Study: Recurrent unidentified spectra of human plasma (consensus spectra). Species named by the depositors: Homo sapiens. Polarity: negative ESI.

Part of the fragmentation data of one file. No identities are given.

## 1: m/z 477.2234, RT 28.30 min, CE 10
# m/z | int [%]
477.2229 | 100
409.2353 | 52
410.2385 | 7
152.9953 | 2

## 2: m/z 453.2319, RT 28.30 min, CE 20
# m/z | int [%]
453.2312 | 100
112.9860 | 9
248.9606 | 5
180.9733 | 4
180.8998 | 2
96.9604 | 1
248.8866 | 1
304.9139 | 1
174.9558 | 1
263.8660 | 1
307.8559 | 1
339.8273 | 1
136.9098 | 1
357.8381 | 1
316.9478 | 1

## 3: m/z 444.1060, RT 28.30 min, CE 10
# m/z | int [%]
444.1063 | 100
307.8563 | 4
375.8437 | 3
297.8277 | 1

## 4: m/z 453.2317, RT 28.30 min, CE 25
# m/z | int [%]
453.2311 | 100
112.9860 | 13
96.9606 | 6
180.9734 | 4
180.8999 | 2
174.9563 | 2
248.9605 | 2
217.8605 | 1
136.9098 | 1
248.8865 | 1
152.9958 | 1
316.9276 | 1
295.8374 | 1
263.8655 | 1
125.8733 | 1
127.8702 | 1
191.9461 | 1
357.8382 | 1

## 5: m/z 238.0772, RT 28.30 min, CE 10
# m/z | int [%]
238.0771 | 100
96.9596 | 1
102.9564 | 1

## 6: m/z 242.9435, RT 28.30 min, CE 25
# m/z | int [%]
146.9610 | 100
174.9559 | 77
148.9566 | 5
112.9854 | 3
118.9661 | 3
175.9592 | 2

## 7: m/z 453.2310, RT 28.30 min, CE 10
# m/z | int [%]
453.2300 | 100
316.9466 | 8
248.9595 | 6
112.9850 | 3
180.9723 | 3
304.9131 | 2
307.8541 | 1
384.9345 | 1
316.8725 | 1
180.8983 | 1
384.8580 | 1
248.8861 | 1
407.8136 | 1
379.8189 | 1
385.8132 | 1

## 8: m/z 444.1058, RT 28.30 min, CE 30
# m/z | int [%]
160.8423 | 100
444.1062 | 73
162.8393 | 16
217.8608 | 7
409.1371 | 5
263.8662 | 4
178.9209 | 3
164.8365 | 2

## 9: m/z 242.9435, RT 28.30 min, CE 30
# m/z | int [%]
146.9610 | 100
174.9558 | 24
118.9661 | 7
148.9566 | 3
112.9854 | 3

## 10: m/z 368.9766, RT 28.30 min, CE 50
# m/z | int [%]
118.9926 | 100
96.9603 | 70
168.9893 | 40
136.9324 | 22
164.9272 | 16
146.9611 | 13
101.9411 | 11
251.8705 | 8
229.8928 | 5
78.9590 | 5
68.9957 | 3
76.9495 | 3
174.9556 | 3
206.8240 | 3
61.9883 | 3
120.9392 | 3
79.9573 | 3
99.9257 | 3
145.9305 | 3
98.9557 | 3
126.8808 | 2
218.9854 | 2

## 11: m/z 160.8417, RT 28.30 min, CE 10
# m/z | int [%]
160.8416 | 100
125.8729 | 3

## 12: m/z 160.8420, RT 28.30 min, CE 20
# m/z | int [%]
160.8419 | 100
125.8732 | 5
73.0296 | 1

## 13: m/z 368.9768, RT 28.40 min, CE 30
# m/z | int [%]
168.9892 | 100
118.9924 | 21
368.9762 | 17
164.9271 | 14
218.9860 | 12
145.9307 | 5
174.9558 | 5
251.8705 | 4
280.7697 | 3
96.9601 | 3
101.9409 | 3
169.9925 | 2

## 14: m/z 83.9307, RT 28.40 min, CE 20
# m/z | int [%]
83.9306 | 100
82.9538 | 1
83.0248 | 1

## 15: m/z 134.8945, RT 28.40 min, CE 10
# m/z | int [%]
134.8943 | 100
91.9118 | 2
90.9979 | 1
89.0239 | 1

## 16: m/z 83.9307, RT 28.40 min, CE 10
# m/z | int [%]
83.9306 | 100
83.0248 | 1

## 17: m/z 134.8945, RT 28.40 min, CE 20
# m/z | int [%]
134.8943 | 100
99.9255 | 2
91.9119 | 1
80.9649 | 1
90.9978 | 1

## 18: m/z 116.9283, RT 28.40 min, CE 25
# m/z | int [%]
116.9282 | 100
99.9256 | 37
100.9256 | 1

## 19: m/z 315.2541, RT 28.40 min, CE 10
# m/z | int [%]
315.2537 | 100
268.8681 | 2

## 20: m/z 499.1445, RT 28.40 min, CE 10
# m/z | int [%]
499.1436 | 100
190.9279 | 2
362.8734 | 2
352.8534 | 2
430.8593 | 2
242.9431 | 2
294.8856 | 1
191.9459 | 1
304.9134 | 1
174.9552 | 1
146.9378 | 1
431.8851 | 1
372.9012 | 1

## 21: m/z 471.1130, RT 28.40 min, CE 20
# m/z | int [%]
471.1121 | 100
471.2407 | 6
470.1508 | 2
471.3467 | 1

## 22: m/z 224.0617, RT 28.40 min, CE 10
# m/z | int [%]
224.0615 | 100
96.9598 | 1

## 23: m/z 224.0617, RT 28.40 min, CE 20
# m/z | int [%]
224.0615 | 100
96.9600 | 14

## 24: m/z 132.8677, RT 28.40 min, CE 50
# m/z | int [%]
132.8675 | 100
75.9620 | 36
97.9310 | 17
76.9698 | 14
94.9801 | 10
94.9922 | 5
59.0134 | 4
80.9647 | 4
86.9093 | 4
99.9252 | 3
50.0032 | 1
100.9328 | 1
61.9878 | 1
50.8966 | 1
87.9170 | 1

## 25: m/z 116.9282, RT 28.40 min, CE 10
# m/z | int [%]
116.9281 | 100
99.9255 | 1

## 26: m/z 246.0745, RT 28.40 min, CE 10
# m/z | int [%]
246.0743 | 100
245.0667 | 2

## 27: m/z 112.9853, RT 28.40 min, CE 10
# m/z | int [%]
68.9955 | 100
112.9853 | 57

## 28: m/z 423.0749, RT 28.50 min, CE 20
# m/z | int [%]
231.0685 | 100
275.0584 | 67
291.1046 | 24
152.9955 | 24
335.0945 | 19
305.0845 | 13
187.0785 | 11
379.0854 | 11
232.0714 | 7
78.9586 | 7
218.9819 | 6
336.0981 | 4
149.0238 | 3

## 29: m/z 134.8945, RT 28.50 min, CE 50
# m/z | int [%]
99.9255 | 100
134.8943 | 26
100.9257 | 5

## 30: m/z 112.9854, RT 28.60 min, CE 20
# m/z | int [%]
68.9955 | 100
112.9853 | 5

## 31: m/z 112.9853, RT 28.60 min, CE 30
# m/z | int [%]
68.9954 | 100

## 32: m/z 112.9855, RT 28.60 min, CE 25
# m/z | int [%]
68.9956 | 100
112.9854 | 2

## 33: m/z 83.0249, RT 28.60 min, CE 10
# m/z | int [%]
83.0248 | 100
68.0013 | 1

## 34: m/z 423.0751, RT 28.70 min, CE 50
# m/z | int [%]
162.9848 | 100
187.0787 | 100
176.9641 | 82
185.0630 | 61
121.0292 | 27
179.0163 | 25
105.0343 | 21
149.0239 | 14
177.0003 | 14
144.9588 | 13
84.9377 | 13
160.9688 | 11
134.0368 | 11
127.1122 | 10
78.9585 | 10
152.9953 | 9
102.9481 | 8
123.0444 | 7
163.9875 | 5
181.0315 | 3
125.8725 | 3
188.0815 | 3

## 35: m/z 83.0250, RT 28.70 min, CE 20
# m/z | int [%]
83.0249 | 100
68.0014 | 7

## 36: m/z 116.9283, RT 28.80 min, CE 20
# m/z | int [%]
116.9282 | 100
99.9256 | 12
71.0500 | 1

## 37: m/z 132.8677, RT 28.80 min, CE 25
# m/z | int [%]
132.8675 | 100
133.0402 | 1
132.0561 | 1
132.0390 | 1

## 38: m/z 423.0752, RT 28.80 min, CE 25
# m/z | int [%]
231.0686 | 100
291.1051 | 41
187.0788 | 39
305.0843 | 22
275.0585 | 19
149.0241 | 16
335.0951 | 11
232.0714 | 7
162.9846 | 7
206.9745 | 7
188.9485 | 5
176.9639 | 4
292.1082 | 3
306.0873 | 3
277.1443 | 3
379.0856 | 2

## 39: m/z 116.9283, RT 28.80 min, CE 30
# m/z | int [%]
116.9282 | 100
99.9255 | 94
100.9257 | 2

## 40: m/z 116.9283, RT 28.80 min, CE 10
# m/z | int [%]
116.9282 | 100
99.9255 | 1

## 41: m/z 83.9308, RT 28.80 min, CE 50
# m/z | int [%]
83.9306 | 100
68.0010 | 1

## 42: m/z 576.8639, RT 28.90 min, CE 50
# m/z | int [%]
174.9567 | 100
146.9617 | 28
148.9568 | 4
304.9140 | 3
248.9239 | 3
326.8241 | 3
112.9858 | 2

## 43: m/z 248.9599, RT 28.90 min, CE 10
# m/z | int [%]
112.9850 | 100
248.9595 | 12
154.9730 | 12
152.9774 | 11
180.9722 | 9
180.9112 | 5
180.8985 | 4
220.9223 | 3

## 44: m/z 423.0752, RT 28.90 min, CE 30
# m/z | int [%]
187.0787 | 100
231.0686 | 98
291.1051 | 55
305.0841 | 33
149.0241 | 29
162.9848 | 27
176.9640 | 17
206.9745 | 13
188.9486 | 7
292.1081 | 7
275.0582 | 7
152.9952 | 5
144.9587 | 5
188.0815 | 5
232.0712 | 5
185.0628 | 4
165.0003 | 3
134.0367 | 3
218.9819 | 3
105.0341 | 3
174.9555 | 2

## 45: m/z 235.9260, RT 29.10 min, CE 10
# m/z | int [%]
145.9304 | 100
101.9406 | 34
235.9257 | 15
190.9280 | 2

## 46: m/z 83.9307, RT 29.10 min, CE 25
# m/z | int [%]
83.9306 | 100
83.0247 | 4
82.9537 | 1

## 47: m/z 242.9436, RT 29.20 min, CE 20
# m/z | int [%]
174.9558 | 100
146.9609 | 38
175.9592 | 3

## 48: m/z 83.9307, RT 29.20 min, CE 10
# m/z | int [%]
83.9306 | 100
83.0248 | 11
82.9891 | 2
83.0496 | 1

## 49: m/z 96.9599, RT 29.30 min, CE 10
# m/z | int [%]
96.9598 | 100
78.9587 | 2

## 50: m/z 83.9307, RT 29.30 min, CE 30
# m/z | int [%]
83.9306 | 100
68.0010 | 1

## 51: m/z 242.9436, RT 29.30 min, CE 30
# m/z | int [%]
146.9609 | 100
174.9558 | 25
118.9661 | 7

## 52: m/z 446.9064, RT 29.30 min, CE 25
# m/z | int [%]
174.9563 | 100
242.9436 | 31
310.8720 | 4
180.8994 | 2
175.9592 | 2

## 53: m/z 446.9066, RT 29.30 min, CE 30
# m/z | int [%]
174.9563 | 100
242.9437 | 11
310.8710 | 4
146.9612 | 3
175.9594 | 3
180.8995 | 2
164.9272 | 2

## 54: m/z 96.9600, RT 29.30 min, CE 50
# m/z | int [%]
79.9571 | 100
96.9598 | 34
78.9588 | 6

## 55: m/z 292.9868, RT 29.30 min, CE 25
# m/z | int [%]
89.0245 | 100
157.0117 | 42
112.9856 | 9
219.8985 | 8
156.8955 | 7
224.9385 | 6
180.9117 | 5
174.9556 | 4
178.9197 | 3
162.9490 | 3
135.9015 | 3
117.9356 | 2
248.9232 | 2
90.0276 | 2
246.9201 | 2
264.9304 | 2
164.9268 | 2

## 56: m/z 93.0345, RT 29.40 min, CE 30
# m/z | int [%]
93.0344 | 100
65.0395 | 5

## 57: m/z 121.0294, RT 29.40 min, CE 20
# m/z | int [%]
121.0293 | 100
94.0293 | 1
92.0263 | 1

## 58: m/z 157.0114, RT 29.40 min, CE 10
# m/z | int [%]
89.0240 | 100
157.0112 | 10
88.9876 | 3

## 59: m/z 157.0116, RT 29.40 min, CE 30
# m/z | int [%]
89.0242 | 100
57.9754 | 4
128.9002 | 2

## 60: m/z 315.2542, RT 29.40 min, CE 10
# m/z | int [%]
315.2537 | 100
268.8681 | 2
178.9200 | 2

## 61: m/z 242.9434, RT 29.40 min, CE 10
# m/z | int [%]
174.9556 | 100
175.9590 | 3

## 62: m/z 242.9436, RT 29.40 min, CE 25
# m/z | int [%]
146.9609 | 100
174.9558 | 78
155.9514 | 3
118.9660 | 3
173.9622 | 3

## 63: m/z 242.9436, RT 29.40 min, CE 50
# m/z | int [%]
118.9661 | 100
146.9609 | 54
99.9256 | 6
90.9711 | 5
